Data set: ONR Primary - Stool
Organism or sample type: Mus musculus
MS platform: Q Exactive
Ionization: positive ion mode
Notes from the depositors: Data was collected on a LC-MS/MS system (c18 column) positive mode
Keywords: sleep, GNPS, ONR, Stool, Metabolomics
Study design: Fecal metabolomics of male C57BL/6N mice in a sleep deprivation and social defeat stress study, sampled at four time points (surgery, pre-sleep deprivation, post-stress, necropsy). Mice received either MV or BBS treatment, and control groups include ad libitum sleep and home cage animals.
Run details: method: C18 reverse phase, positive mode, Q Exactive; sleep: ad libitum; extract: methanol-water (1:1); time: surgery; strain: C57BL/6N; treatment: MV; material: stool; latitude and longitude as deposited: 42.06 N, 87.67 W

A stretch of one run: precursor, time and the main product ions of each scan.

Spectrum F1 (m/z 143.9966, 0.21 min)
84.9597 (999), 97.0075 (97), 102.9701 (162), 120.0234 (272), 120.9808 (45), 121.9662 (46), 122.0191 (577)

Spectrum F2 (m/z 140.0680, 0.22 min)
57.9352 (28), 74.0966 (704), 80.9451 (116), 82.0139 (101), 98.9555 (37), 100.0242 (519), 114.0888 (71), 116.9659 (466), 116.9722 (137), 117.9653 (27), 118.0347 (167), 140.0681 (999)

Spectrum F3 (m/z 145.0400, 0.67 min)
84.9598 (281), 97.0076 (86), 98.0964 (39), 99.0438 (32), 100.1119 (40), 102.9703 (38), 117.0698 (40), 121.9663 (62), 122.0191 (999)

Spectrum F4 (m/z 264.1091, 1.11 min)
84.0813 (70), 97.1217 (70), 122.0711 (93), 158.9491 (65), 162.0546 (93), 162.9118 (70), 164.1075 (127), 200.0711 (80), 202.0862 (253), 246.0992 (168), 264.1078 (999)

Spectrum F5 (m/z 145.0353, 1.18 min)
84.9598 (331), 97.0077 (92), 102.9703 (86), 117.0700 (40), 121.9659 (61), 122.0191 (999)

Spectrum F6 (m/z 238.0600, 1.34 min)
84.9598 (32), 137.1072 (46), 185.0602 (49), 186.0679 (220), 193.0413 (999), 221.0364 (895), 238.0633 (99)

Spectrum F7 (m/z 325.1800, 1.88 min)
52.0208 (39), 80.9659 (51), 101.0602 (105), 136.0630 (47), 189.1030 (46), 207.1130 (424), 225.1246 (62), 280.1664 (199), 290.6902 (53), 306.2077 (49), 308.0277 (103), 325.1755 (999)

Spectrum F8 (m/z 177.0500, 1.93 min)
115.0542 (32), 119.0491 (32), 141.0697 (173), 142.0777 (999), 149.0133 (93), 159.0805 (64), 169.0756 (62), 177.0462 (700)

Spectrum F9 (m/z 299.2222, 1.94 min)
54.9408 (38), 77.8734 (53), 83.0606 (105), 86.0961 (70), 192.9878 (61), 249.0878 (53), 299.2230 (999)

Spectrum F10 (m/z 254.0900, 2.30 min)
84.0808 (41), 112.0507 (48), 141.0100 (580), 147.0914 (171), 148.0950 (38), 181.0796 (68), 195.0569 (461), 206.1288 (51), 223.0519 (999), 224.0558 (63), 236.1398 (87)

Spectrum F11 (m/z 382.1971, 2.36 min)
70.0653 (210), 72.0810 (68), 84.0808 (239), 86.0967 (226), 100.0697 (60), 110.0711 (255), 116.0707 (59), 149.1059 (52), 272.0763 (55), 300.1708 (107), 336.1903 (697), 382.1934 (999)

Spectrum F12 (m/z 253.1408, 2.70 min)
67.0544 (9), 81.0696 (12), 89.0384 (9), 110.0713 (8), 119.0851 (11), 136.0749 (9), 175.0289 (10), 179.1174 (10), 181.0986 (15), 191.0633 (16), 195.0322 (11), 198.0883 (8), 208.1089 (11), 211.1480 (9), 213.0428 (145), 231.0537 (249), 235.1319 (15), 236.0381 (15), 249.0641 (62), 253.1406 (999)

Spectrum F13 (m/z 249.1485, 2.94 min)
79.0542 (190), 81.0699 (262), 93.0698 (268), 95.0857 (117), 101.0596 (111), 105.0697 (301), 107.0852 (217), 119.0855 (263), 133.1013 (174), 145.1009 (214), 147.0802 (229), 150.1275 (597), 161.1320 (189), 163.1116 (118), 175.1115 (117), 175.1483 (107), 185.1324 (298), 189.1273 (689), 203.1424 (610), 221.1525 (165), 231.1383 (769), 249.1457 (999)

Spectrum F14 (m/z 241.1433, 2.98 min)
79.0546 (206), 81.0698 (288), 91.0545 (165), 93.0701 (195), 95.0858 (92), 107.0491 (475), 107.0851 (134), 109.0650 (87), 111.0442 (88), 121.0647 (648), 135.1169 (157), 145.1016 (221), 159.1166 (501), 167.1438 (145), 169.1010 (277), 177.1267 (285), 187.1117 (621), 195.1380 (140), 205.1222 (999), 222.1495 (83), 223.1336 (204), 241.1417 (588)

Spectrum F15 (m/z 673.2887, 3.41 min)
163.0606 (49), 204.0635 (127), 228.0633 (47), 285.1598 (61), 343.1654 (360), 344.1726 (999), 345.1768 (88), 361.1148 (102), 469.2519 (31), 673.2871 (128)

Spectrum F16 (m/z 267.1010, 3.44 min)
69.0704 (104), 79.0543 (128), 81.0700 (116), 84.0808 (112), 95.0853 (85), 105.0695 (130), 107.0490 (999), 107.0855 (236), 119.0852 (102), 123.0805 (86), 133.1013 (99), 145.0645 (133), 171.1164 (98), 185.1326 (108), 194.0412 (149), 203.1433 (234), 207.0807 (104), 213.0503 (84), 221.0961 (613), 225.0913 (404), 249.0907 (770), 249.1464 (462)

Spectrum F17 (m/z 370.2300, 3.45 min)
67.0545 (17), 70.0653 (27), 77.9665 (15), 83.0489 (23), 83.9880 (19), 84.0808 (36), 86.0961 (24), 95.0851 (23), 107.0856 (24), 109.0641 (16), 110.0715 (27), 117.0700 (16), 121.0643 (25), 130.0855 (18), 131.0853 (25), 159.1166 (19), 252.1859 (25), 270.1966 (23), 353.2481 (26), 370.2270 (999)

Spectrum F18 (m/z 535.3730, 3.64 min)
53.9353 (188), 78.8776 (191), 84.0809 (385), 85.0285 (200), 86.0964 (191), 99.0337 (193), 130.0864 (259), 211.1549 (197), 356.9915 (203), 463.2724 (480), 500.2138 (388), 518.2249 (377), 535.3735 (999)

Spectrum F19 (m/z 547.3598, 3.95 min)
90.9274 (60), 105.0698 (59), 108.0627 (61), 236.1484 (511), 547.3630 (999)

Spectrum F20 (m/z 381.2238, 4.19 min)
71.0857 (32), 84.0808 (30), 126.0217 (34), 145.0064 (999), 169.1042 (61), 170.9857 (283), 202.1224 (70), 204.1745 (59), 220.1332 (71), 265.1541 (106), 267.2061 (48), 283.1646 (58), 381.2271 (63)

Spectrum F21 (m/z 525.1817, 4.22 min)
58.0340 (37), 63.9399 (48), 84.0805 (41), 114.0791 (44), 204.0870 (43), 340.9029 (50), 409.2047 (106), 427.2155 (759), 428.2184 (90), 445.2255 (999), 446.2254 (64), 525.1805 (269)

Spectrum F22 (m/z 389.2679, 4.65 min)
95.0853 (239), 109.1012 (154), 119.0853 (219), 121.1012 (167), 133.1011 (163), 145.1011 (255), 157.1007 (265), 159.1165 (250), 185.1327 (158), 197.1317 (242), 199.1481 (158), 211.1474 (169), 213.1639 (159), 225.1633 (150), 243.1379 (289), 307.2407 (239), 317.2253 (187), 335.2359 (392), 353.2473 (999), 354.2509 (142), 371.2571 (607), 389.2707 (519)

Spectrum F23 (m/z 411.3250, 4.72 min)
81.0700 (700), 93.0697 (432), 95.0855 (999), 105.0699 (498), 107.0855 (793), 109.1009 (569), 119.0853 (613), 121.1010 (608), 133.1010 (560), 135.1165 (340), 145.1010 (409), 147.1168 (555), 149.1324 (435), 159.1166 (593), 161.1325 (687), 173.1331 (376), 175.1483 (489), 187.1480 (428), 245.1890 (302), 257.1893 (545), 393.3168 (337), 411.3311 (879)

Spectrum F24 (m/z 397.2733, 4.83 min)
81.0699 (93), 93.0699 (79), 95.0853 (92), 105.0699 (123), 107.0854 (125), 109.1006 (59), 119.0853 (120), 121.1010 (82), 131.0852 (108), 133.1012 (107), 135.1164 (97), 145.1008 (100), 147.1168 (86), 159.1168 (999), 160.1199 (55), 161.1321 (220), 173.1325 (277), 175.1482 (76), 185.1319 (45), 187.1478 (51), 209.1138 (51), 397.2709 (587)

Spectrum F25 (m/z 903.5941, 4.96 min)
431.2763 (999), 432.2787 (120), 495.3076 (308), 496.3137 (44)

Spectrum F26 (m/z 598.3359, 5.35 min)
162.0548 (999), 163.0587 (33), 180.1016 (46), 190.0498 (376), 208.0601 (591), 355.2619 (36)

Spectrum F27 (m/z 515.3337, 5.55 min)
81.0703 (68), 100.1122 (122), 119.0858 (73), 137.1322 (56), 145.1011 (72), 175.1495 (78), 178.0491 (57), 185.1325 (64), 187.1486 (68), 195.0997 (221), 278.2402 (58), 515.3378 (999)

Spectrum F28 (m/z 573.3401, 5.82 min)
146.0575 (206), 148.0731 (225), 162.1125 (405), 202.0835 (999), 203.0874 (37), 315.1667 (664), 327.1670 (346), 573.3388 (119)

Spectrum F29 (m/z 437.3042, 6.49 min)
95.0855 (512), 107.0854 (392), 109.1012 (334), 119.0854 (608), 121.1010 (430), 133.1009 (470), 145.1011 (491), 147.1167 (509), 149.1324 (261), 159.1169 (517), 161.1320 (502), 173.1322 (314), 175.1474 (461), 185.1322 (999), 187.1478 (683), 189.1634 (606), 199.1479 (510), 201.1637 (564), 203.1801 (352), 231.1379 (358), 233.1533 (410), 391.2986 (269)

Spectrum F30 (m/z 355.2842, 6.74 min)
57.0703 (523), 67.0545 (309), 69.0700 (265), 71.0857 (595), 81.0700 (650), 83.0857 (281), 95.0853 (512), 97.1011 (352), 107.0853 (245), 109.1009 (260), 111.1170 (109), 121.1010 (205), 123.1166 (355), 133.1011 (254), 135.1163 (91), 141.1273 (355), 145.1010 (90), 147.1164 (122), 159.1165 (281), 213.1635 (111), 299.2577 (111), 355.2795 (999)

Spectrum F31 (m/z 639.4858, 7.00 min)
321.2095 (452), 339.2204 (999), 340.2236 (88), 357.2309 (654), 358.2342 (48), 375.2416 (60), 639.4873 (90)

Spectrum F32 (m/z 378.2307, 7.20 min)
337.2039 (556), 355.2153 (999), 356.2184 (87), 373.2248 (103), 378.2310 (60)

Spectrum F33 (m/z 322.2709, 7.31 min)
55.0549 (78), 69.0700 (83), 81.0701 (72), 95.0854 (102), 95.8607 (58), 107.0849 (58), 109.1011 (67), 244.1541 (66), 322.2736 (999)

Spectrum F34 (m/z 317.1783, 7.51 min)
56.9652 (50), 59.0721 (31), 126.0331 (32), 185.9989 (40), 248.9665 (36), 262.1097 (40), 299.1261 (34), 317.1785 (999)

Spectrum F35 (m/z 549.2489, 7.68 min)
203.9050 (59), 281.9593 (62), 358.9764 (64), 393.8053 (60), 521.2552 (237), 549.2482 (999)

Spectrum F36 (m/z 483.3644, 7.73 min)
59.0228 (17), 83.9753 (22), 115.0363 (358), 310.8664 (25), 393.7351 (31), 483.3694 (999)

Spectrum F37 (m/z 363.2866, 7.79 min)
59.9040 (53), 152.8737 (71), 202.2242 (62), 205.0887 (55), 288.7384 (62), 299.1900 (594), 317.2000 (403), 363.2866 (999)

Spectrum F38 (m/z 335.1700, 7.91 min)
55.9349 (28), 67.0546 (15), 70.9582 (16), 72.9373 (69), 81.0697 (16), 90.9475 (59), 95.0853 (12), 126.9838 (13), 128.9629 (34), 144.9582 (12), 203.0513 (13), 237.0569 (44), 241.0506 (16), 243.0686 (19), 255.0680 (46), 281.0984 (13), 283.1138 (61), 329.1212 (27), 331.1351 (114), 333.1505 (391), 335.1662 (999)

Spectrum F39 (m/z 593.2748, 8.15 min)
127.0685 (55), 242.8712 (65), 286.9784 (70), 507.4268 (68), 533.2545 (339), 593.2751 (999)

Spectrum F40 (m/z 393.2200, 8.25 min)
72.9374 (54), 305.1212 (47), 307.1348 (165), 309.1505 (285), 311.1662 (214), 325.1471 (47), 327.1607 (134), 329.1769 (999), 330.1802 (107), 347.1878 (341), 352.1953 (45)

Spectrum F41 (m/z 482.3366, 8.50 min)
53.9024 (46), 112.0923 (53), 319.2614 (238), 377.8365 (60), 407.3324 (62), 482.3308 (999)

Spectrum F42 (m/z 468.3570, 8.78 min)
79.0412 (8), 186.0651 (106), 229.0307 (11), 303.9548 (11), 305.2815 (95), 468.3569 (999)

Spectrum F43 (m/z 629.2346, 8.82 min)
73.0472 (51), 91.0573 (130), 223.0632 (49), 285.0081 (57), 299.0612 (48), 331.1024 (999), 332.1041 (95), 343.1029 (301), 355.0691 (87)

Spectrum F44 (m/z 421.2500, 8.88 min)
335.1682 (151), 337.1812 (195), 339.1970 (262), 355.1950 (117), 357.2085 (999), 357.2532 (33), 358.2125 (84), 375.2177 (267)

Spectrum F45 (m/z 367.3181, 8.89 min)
102.0443 (25), 131.0273 (120), 175.0213 (31), 251.8131 (30), 281.7696 (28), 296.7899 (31), 301.9935 (33), 367.3177 (999)

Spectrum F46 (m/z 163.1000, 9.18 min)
71.9294 (37), 72.9373 (292), 90.9477 (166), 113.9636 (999), 122.0709 (34), 131.9742 (453), 133.9531 (32), 154.9898 (34), 163.0977 (347)

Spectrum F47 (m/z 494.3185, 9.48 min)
57.0703 (282), 220.1080 (31), 253.0419 (728), 309.1038 (577), 365.1676 (999), 366.1717 (67), 378.9038 (34), 421.2298 (230), 484.7432 (33)

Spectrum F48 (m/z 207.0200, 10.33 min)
115.9640 (999), 116.9717 (51), 133.9744 (349), 156.9906 (64), 165.9906 (81), 184.0015 (121)

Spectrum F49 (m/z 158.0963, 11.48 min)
75.9613 (24), 90.9764 (161), 102.0910 (44), 115.9639 (36), 117.9590 (34), 158.0963 (999)

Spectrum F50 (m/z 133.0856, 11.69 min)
56.8952 (38), 64.9276 (191), 89.0019 (427), 89.0596 (999), 98.0069 (100), 117.9601 (60), 123.9643 (76), 126.8719 (46)

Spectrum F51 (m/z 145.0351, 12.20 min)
62.9294 (46), 84.9597 (164), 97.0075 (86), 104.0084 (31), 121.9660 (252), 122.0191 (999)
